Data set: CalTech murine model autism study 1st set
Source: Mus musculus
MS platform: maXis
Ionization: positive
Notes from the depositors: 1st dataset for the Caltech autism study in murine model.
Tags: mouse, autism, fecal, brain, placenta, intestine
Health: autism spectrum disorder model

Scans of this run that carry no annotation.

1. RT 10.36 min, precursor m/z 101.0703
strong (>30%): 101.070
weak (<5%): 97.010

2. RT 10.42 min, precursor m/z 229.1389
strong (>30%): 229.141
medium (5-30%): 211.134 189.110 119.974 163.966 187.121 150.068
weak (<5%): 186.948 187.039 167.064 184.892

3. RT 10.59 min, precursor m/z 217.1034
strong (>30%): 217.103
medium (5-30%): 133.930 90.972 174.958 176.116
weak (<5%): 80.946 194.968

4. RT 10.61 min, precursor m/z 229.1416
strong (>30%): 229.143
medium (5-30%): 186.976 117.954 90.979 190.121 148.087 184.884 204.964

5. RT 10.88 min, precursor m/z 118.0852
strong (>30%): 118.085
medium (5-30%): 94.934

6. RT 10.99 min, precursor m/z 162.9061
strong (>30%): 162.908
medium (5-30%): 117.977 147.078 123.091 145.954 122.070 135.087

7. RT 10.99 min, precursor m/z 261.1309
strong (>30%): 261.130
medium (5-30%): 184.890 238.877 244.070 238.002 222.163 218.140
weak (<5%): 221.116 227.051

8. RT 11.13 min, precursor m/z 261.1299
strong (>30%): 261.130
medium (5-30%): 156.987 218.974 227.777 228.084 144.081 135.002 257.898 238.003 232.108 256.893 170.095 184.886
weak (<5%): 203.885

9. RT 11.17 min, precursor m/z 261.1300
strong (>30%): 261.130
medium (5-30%): 189.094 124.039 120.084 80.947 134.070 220.166 227.053 142.061 154.977 175.999 251.895
weak (<5%): 220.880

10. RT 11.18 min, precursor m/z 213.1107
strong (>30%): 213.114
medium (5-30%): 172.097 173.084 83.082 155.064 198.089

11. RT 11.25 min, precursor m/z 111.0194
strong (>30%): 97.010 106.014 88.003 109.017 100.011
medium (5-30%): 98.005 109.072

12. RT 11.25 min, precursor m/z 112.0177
strong (>30%): 106.011 109.017 88.004 97.010 100.012 98.007 89.002 110.012
medium (5-30%): 107.012 100.037 97.121 102.957
